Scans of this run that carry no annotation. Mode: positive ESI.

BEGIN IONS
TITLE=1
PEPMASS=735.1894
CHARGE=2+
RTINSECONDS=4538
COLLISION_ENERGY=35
592.0272 100
END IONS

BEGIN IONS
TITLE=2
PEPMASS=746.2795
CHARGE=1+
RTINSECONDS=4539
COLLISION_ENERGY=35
322.9831 24
403.2350 16
516.7710 33
534.5514 19
552.4692 22
563.4732 18
577.3422 21
602.8619 88
657.3667 17
681.6797 26
683.4413 15
700.3292 23
727.4861 100
728.5587 22
END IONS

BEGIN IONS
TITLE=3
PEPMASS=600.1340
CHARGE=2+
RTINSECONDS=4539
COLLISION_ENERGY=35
457.2572 100
END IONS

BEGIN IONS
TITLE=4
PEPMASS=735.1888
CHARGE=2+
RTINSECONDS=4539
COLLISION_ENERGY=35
592.0338 100
END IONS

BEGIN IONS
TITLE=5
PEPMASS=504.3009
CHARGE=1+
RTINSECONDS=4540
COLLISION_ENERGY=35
207.0786 12
208.1120 12
250.9714 17
252.0595 24
264.1709 4
278.8309 6
295.9749 5
338.8953 6
339.8812 9
351.8863 7
398.0939 4
469.2763 36
469.9544 100
487.4514 5
END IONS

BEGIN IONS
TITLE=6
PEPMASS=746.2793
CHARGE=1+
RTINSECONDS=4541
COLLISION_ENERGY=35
361.1896 62
492.8986 59
534.8438 43
555.3693 41
577.6876 35
582.9904 54
602.8329 47
610.1135 39
629.3463 39
630.3718 100
673.7455 47
681.3403 58
704.3798 38
728.2258 46
END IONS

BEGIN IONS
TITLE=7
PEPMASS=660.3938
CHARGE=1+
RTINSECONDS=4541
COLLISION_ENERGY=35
445.2810 21
463.3335 86
589.4710 3
607.3553 100
625.3420 2
END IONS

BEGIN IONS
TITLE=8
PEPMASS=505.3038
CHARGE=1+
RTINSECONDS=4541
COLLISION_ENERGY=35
207.0807 11
208.0700 10
251.0370 14
252.1330 16
278.9940 4
280.0913 4
294.7746 3
295.9666 6
338.8725 4
339.9918 8
395.8250 4
427.7393 10
468.5035 4
469.7302 100
END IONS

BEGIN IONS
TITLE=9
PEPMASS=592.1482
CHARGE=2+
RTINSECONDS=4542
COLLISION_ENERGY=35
449.2166 100
457.6614 8
458.8137 11
469.2144 3
END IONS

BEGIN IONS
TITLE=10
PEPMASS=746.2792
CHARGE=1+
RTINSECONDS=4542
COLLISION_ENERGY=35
323.0848 43
373.0701 22
499.0924 31
509.1238 23
513.3899 34
534.6512 57
557.5837 28
570.8322 27
580.9883 29
602.4816 100
617.1740 31
700.1365 27
710.4464 29
727.2523 37
END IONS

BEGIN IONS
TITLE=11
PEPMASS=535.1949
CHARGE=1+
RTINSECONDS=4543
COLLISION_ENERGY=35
162.9803 31
176.8778 33
249.2624 21
287.1823 27
340.9824 44
361.3099 20
372.9738 100
461.2948 33
475.4828 32
489.1280 77
490.1750 28
491.1105 88
517.2604 76
520.1664 22
END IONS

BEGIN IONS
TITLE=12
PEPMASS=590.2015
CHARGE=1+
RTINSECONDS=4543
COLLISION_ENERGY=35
190.9806 16
207.0810 17
376.1508 20
385.6772 21
398.3062 17
400.3486 20
423.1498 18
527.4266 31
530.4326 25
532.4424 27
555.1295 48
571.5641 100
572.4130 58
573.2579 57
END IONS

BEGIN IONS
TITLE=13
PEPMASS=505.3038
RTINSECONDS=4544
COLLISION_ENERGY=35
190.8807 5
207.0180 9
208.0568 13
251.0326 14
252.1165 21
264.0842 4
278.9849 5
296.0718 5
338.7808 4
339.7348 10
351.8777 7
427.7979 12
468.9897 17
469.8960 100
END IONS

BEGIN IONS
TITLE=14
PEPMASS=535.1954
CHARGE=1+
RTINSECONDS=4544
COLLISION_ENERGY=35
162.9198 23
176.9632 29
323.2712 14
341.1493 21
373.0765 100
447.3541 13
475.7674 43
477.4318 15
489.1654 45
490.4330 15
491.1079 89
516.7357 46
517.4824 24
520.0563 17
END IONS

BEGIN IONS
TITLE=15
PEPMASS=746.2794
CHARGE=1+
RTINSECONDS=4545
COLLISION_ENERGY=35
278.9887 49
383.1843 100
437.4169 73
477.4579 40
584.4542 45
589.3362 37
605.5811 94
646.5200 41
672.4612 52
700.8371 72
711.1419 39
715.7122 76
717.6319 55
729.4708 36
END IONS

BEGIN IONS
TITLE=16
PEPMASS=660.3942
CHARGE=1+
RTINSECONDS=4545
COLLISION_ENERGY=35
445.3942 26
463.3372 97
589.4464 3
607.2655 100
625.1230 4
642.2108 2
END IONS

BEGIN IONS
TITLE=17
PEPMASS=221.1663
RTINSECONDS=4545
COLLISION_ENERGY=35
104.9223 25
122.9707 100
END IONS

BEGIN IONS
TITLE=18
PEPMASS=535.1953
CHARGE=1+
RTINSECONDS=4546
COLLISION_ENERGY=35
163.1225 22
177.0157 27
267.1091 15
341.0948 43
373.0181 65
397.7495 20
470.9188 12
473.2798 13
475.7958 46
489.0016 84
491.1301 100
516.5174 18
517.3999 59
519.9833 22
END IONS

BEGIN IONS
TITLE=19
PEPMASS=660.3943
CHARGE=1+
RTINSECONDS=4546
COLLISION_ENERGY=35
427.3277 2
445.3994 21
463.3087 95
589.2542 3
607.3004 100
624.6718 2
END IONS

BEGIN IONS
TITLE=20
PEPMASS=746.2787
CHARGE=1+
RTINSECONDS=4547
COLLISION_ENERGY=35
224.0990 38
251.3013 49
437.1741 47
517.2404 42
534.2928 47
548.0949 50
551.4803 100
603.1923 58
617.1032 41
627.3030 44
687.3203 65
689.5467 43
729.4545 55
737.8884 42
END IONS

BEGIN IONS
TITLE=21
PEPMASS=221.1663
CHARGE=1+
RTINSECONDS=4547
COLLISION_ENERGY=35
105.0636 25
122.9597 100
END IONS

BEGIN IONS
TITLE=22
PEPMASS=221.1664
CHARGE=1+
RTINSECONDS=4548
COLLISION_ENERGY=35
104.9269 26
122.9691 100
END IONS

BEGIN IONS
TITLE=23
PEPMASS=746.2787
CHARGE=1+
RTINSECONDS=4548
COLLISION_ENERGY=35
344.7371 47
355.1060 54
367.0700 43
409.3389 41
465.3068 81
551.2310 39
555.5889 46
585.4620 92
598.3967 54
603.5073 64
659.3104 44
687.5606 72
703.8110 74
729.2915 100
END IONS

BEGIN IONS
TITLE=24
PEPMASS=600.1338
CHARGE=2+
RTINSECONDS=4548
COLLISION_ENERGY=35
457.2997 100
END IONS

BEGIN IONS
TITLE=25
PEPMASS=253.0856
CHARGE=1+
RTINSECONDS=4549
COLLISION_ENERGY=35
102.9997 3
128.9411 15
150.9321 100
151.8301 3
166.9862 3
169.0859 3
179.0356 2
185.0101 3
197.0961 9
225.1345 10
235.1219 2
238.0528 13
END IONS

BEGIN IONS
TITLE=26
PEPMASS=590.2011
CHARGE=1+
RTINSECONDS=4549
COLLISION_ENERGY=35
376.2992 16
446.9682 100
447.8171 15
469.2678 15
506.1839 23
515.3366 14
519.2771 20
533.6385 15
545.0812 23
554.6422 20
557.0436 23
566.8978 15
571.3444 38
572.3334 69
END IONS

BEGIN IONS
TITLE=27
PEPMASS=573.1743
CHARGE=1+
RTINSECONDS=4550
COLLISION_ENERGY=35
203.0410 24
215.0870 3
269.0057 7
287.0904 100
299.2197 2
371.1873 11
429.0608 2
430.2820 4
488.6851 6
489.3244 9
499.3592 2
555.0637 20
END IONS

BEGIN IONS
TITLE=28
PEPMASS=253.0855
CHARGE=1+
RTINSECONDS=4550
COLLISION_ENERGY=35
102.8568 4
105.0098 2
129.0448 10
151.0230 100
169.1924 3
179.0173 2
185.0860 2
197.0811 6
207.2200 3
211.0510 3
225.1050 7
238.0159 13
END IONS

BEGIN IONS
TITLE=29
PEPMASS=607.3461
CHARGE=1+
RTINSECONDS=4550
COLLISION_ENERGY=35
267.1780 26
269.2215 24
271.1574 47
321.2939 23
339.2383 46
377.2186 23
395.2429 100
463.3420 55
464.1534 18
475.2186 31
529.4069 17
533.1889 18
571.4440 38
589.3154 82
END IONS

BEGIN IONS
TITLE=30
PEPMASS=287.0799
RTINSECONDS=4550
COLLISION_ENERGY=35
202.0336 2
203.0085 100
END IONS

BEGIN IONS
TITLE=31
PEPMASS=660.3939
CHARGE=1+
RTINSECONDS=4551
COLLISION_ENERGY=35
445.3540 6
446.3510 24
463.4084 19
464.4384 68
590.4922 2
608.2901 100
625.7498 3
642.9591 2
END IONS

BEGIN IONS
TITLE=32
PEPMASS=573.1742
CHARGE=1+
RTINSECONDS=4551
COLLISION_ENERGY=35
203.1150 28
212.9369 3
269.2672 3
287.0508 100
367.3938 3
371.1966 13
425.1037 4
429.4253 10
430.3173 4
441.3967 5
457.2700 5
489.2375 12
529.2900 4
555.1257 17
END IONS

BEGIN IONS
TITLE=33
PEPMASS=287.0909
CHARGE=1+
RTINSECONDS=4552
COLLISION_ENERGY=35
203.0098 49
204.0411 100
205.0266 25
END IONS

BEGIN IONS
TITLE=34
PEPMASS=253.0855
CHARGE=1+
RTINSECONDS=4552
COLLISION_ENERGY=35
103.1156 3
128.9099 10
150.9588 100
152.0141 3
155.0273 4
165.0866 2
166.1006 2
185.1686 3
197.1380 5
210.1154 2
225.1282 9
238.0758 18
END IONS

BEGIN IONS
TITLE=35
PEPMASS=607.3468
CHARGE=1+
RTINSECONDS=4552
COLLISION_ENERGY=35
267.2741 26
269.1610 24
271.0471 63
285.2053 15
321.2633 19
339.2563 53
377.2374 19
395.2857 100
463.3702 59
475.1887 39
533.2875 16
553.4135 18
571.3809 47
589.4083 86
END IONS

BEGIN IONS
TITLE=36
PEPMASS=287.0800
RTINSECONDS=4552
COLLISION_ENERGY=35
201.0464 2
202.1073 3
202.9983 100
END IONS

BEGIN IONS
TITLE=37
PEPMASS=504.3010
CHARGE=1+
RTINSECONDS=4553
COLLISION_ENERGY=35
190.9371 4
207.1025 21
219.0264 6
251.0516 34
263.1350 7
279.0035 9
294.9739 7
338.9988 9
350.8106 7
395.0097 4
397.0180 5
426.7497 10
468.1707 18
468.8754 100
END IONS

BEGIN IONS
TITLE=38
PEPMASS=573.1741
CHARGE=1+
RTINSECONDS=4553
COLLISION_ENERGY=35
203.1222 19
204.9421 5
268.9421 6
287.1420 100
311.3019 5
371.2727 10
383.1084 5
407.2643 6
429.9929 13
443.1639 8
489.2479 11
499.1678 5
554.6508 12
555.2947 28
END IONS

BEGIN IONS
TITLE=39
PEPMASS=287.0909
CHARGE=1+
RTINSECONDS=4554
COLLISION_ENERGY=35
202.2386 4
203.2478 53
204.0227 100
204.9916 23
END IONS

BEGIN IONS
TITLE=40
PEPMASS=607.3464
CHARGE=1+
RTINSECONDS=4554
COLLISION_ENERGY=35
267.2077 41
269.1685 26
271.0666 52
321.1404 21
339.2504 55
377.3270 18
395.1890 100
463.2997 50
475.1442 46
479.2475 22
529.3177 16
553.4318 21
571.3478 62
589.2841 84
END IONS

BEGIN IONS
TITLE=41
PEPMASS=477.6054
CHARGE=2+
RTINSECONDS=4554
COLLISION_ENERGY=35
271.0695 31
285.9521 20
334.1792 27
335.1236 70
389.3982 20
393.2538 20
403.1356 15
417.1125 18
419.2378 24
426.3650 15
439.9450 23
459.2312 100
463.1519 22
669.1528 49
END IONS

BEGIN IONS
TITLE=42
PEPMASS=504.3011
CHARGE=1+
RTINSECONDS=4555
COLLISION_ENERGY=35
190.9545 5
207.0858 19
218.9900 4
251.0312 33
262.9607 6
279.1124 6
294.9305 8
338.9897 7
350.8120 6
394.8755 3
397.1007 5
426.7732 9
467.4172 3
468.8521 100
END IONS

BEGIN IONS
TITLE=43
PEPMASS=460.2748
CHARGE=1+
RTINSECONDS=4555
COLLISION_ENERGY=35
207.0622 15
251.3158 2
294.8152 7
353.0189 3
382.8320 8
424.8139 100
442.3504 4
END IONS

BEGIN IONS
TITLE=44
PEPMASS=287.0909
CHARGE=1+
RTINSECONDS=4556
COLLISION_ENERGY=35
203.0089 37
204.0614 100
205.0413 14
END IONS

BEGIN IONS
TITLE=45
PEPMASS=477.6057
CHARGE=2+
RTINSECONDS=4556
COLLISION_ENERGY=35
271.3307 30
272.1404 27
273.1241 50
307.2365 18
335.1496 40
344.9991 19
389.0505 26
415.4689 20
417.2866 20
418.9269 24
419.6184 38
431.4464 18
441.3429 30
459.3765 100
END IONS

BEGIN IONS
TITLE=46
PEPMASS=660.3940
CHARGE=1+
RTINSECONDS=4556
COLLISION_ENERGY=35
445.3273 5
446.3058 19
463.4502 30
464.3710 58
608.2527 100
625.6337 4
626.5668 3
643.4381 4
END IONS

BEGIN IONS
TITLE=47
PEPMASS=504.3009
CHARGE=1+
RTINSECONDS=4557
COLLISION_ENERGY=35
190.8820 5
207.0460 21
219.0103 4
251.1040 33
263.0639 5
279.0648 7
294.9876 7
338.8487 8
350.9542 6
394.8254 3
397.0954 7
426.7857 14
468.0392 14
468.8645 100
END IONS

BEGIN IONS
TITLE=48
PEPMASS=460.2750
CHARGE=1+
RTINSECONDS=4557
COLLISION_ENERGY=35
147.0994 2
207.0869 18
234.9034 4
250.9966 5
294.9554 11
350.7923 2
353.0059 4
382.9032 9
424.3004 33
424.9482 100
441.7852 2
442.9400 4
END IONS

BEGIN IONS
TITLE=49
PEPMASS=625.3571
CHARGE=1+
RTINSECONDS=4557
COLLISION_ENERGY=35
339.2197 40
340.7769 18
363.2797 14
395.3362 21
451.4166 13
482.2018 35
494.9475 13
507.4616 13
537.6324 19
541.4120 16
549.3246 13
565.1728 31
581.0948 12
607.4016 100
END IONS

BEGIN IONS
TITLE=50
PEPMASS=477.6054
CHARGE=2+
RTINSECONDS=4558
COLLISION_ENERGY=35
194.9073 10
255.0398 10
272.0042 13
329.2383 11
334.2231 55
335.1220 52
369.3210 11
393.2393 16
416.5531 14
456.7161 15
459.3558 100
460.3230 32
463.1025 19
668.8889 36
END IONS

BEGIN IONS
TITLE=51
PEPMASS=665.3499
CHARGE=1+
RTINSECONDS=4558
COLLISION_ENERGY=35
453.2575 100
454.2728 2
END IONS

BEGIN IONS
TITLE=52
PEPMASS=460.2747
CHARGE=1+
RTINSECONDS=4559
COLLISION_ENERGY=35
147.0473 3
207.0263 17
251.1307 4
294.8782 9
351.0032 3
353.0162 4
382.8709 8
424.1054 14
424.8560 100
442.6811 2
END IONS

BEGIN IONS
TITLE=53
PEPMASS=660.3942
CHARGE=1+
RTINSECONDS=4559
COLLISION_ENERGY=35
317.3869 2
428.3914 2
445.3718 4
446.4306 24
463.3547 31
464.3444 100
481.3634 3
557.0133 2
573.2397 2
590.3270 7
607.8632 40
608.5416 97
626.1777 4
643.1072 6
END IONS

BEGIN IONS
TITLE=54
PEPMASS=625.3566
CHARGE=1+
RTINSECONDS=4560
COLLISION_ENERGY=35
309.2361 10
381.2886 10
383.2178 10
393.1311 8
395.3755 23
453.4113 18
475.2842 11
507.2299 13
511.4054 18
523.4407 10
551.3545 17
565.5182 20
589.0787 19
607.1962 100
END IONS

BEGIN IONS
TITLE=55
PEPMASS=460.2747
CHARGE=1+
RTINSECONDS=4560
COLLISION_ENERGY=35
206.9823 7
208.0775 8
251.9810 4
255.1211 3
294.9338 3
295.8968 5
354.0993 4
383.3204 3
384.0349 4
415.0811 2
425.1447 15
425.8777 100
443.1902 5
END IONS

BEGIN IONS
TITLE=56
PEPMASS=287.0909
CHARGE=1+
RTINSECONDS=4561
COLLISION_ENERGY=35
202.1353 4
203.0362 100
END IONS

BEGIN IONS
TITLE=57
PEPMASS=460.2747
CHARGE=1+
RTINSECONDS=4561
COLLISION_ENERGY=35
207.0579 6
208.1107 8
295.9012 5
382.9415 2
383.9530 6
425.7933 100
END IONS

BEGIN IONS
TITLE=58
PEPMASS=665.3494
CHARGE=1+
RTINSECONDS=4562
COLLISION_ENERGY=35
453.2258 100
454.3306 4
END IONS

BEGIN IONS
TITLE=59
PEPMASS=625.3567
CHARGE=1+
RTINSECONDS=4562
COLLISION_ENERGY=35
271.1938 12
318.8372 13
411.3409 13
463.4266 53
477.3955 16
482.0208 13
483.6951 18
529.2274 26
535.3100 12
541.8292 15
552.7645 12
565.5276 23
607.3604 100
608.4722 30
END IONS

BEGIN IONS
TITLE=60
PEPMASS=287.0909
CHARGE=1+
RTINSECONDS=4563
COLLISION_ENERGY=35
200.9975 2
202.1498 4
203.0099 100
END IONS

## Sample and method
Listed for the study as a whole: Petroselinum crispum, blank sample
Instrument: LTQ-FT (Thermo Fisher Scientific)
Sample: organism: Petroselinum crispum; treatment: greenhouse grown, 15N labeled; cultivar: Paramount; tissue: shoot
Study: LC-MS analysis of parsley
Accession: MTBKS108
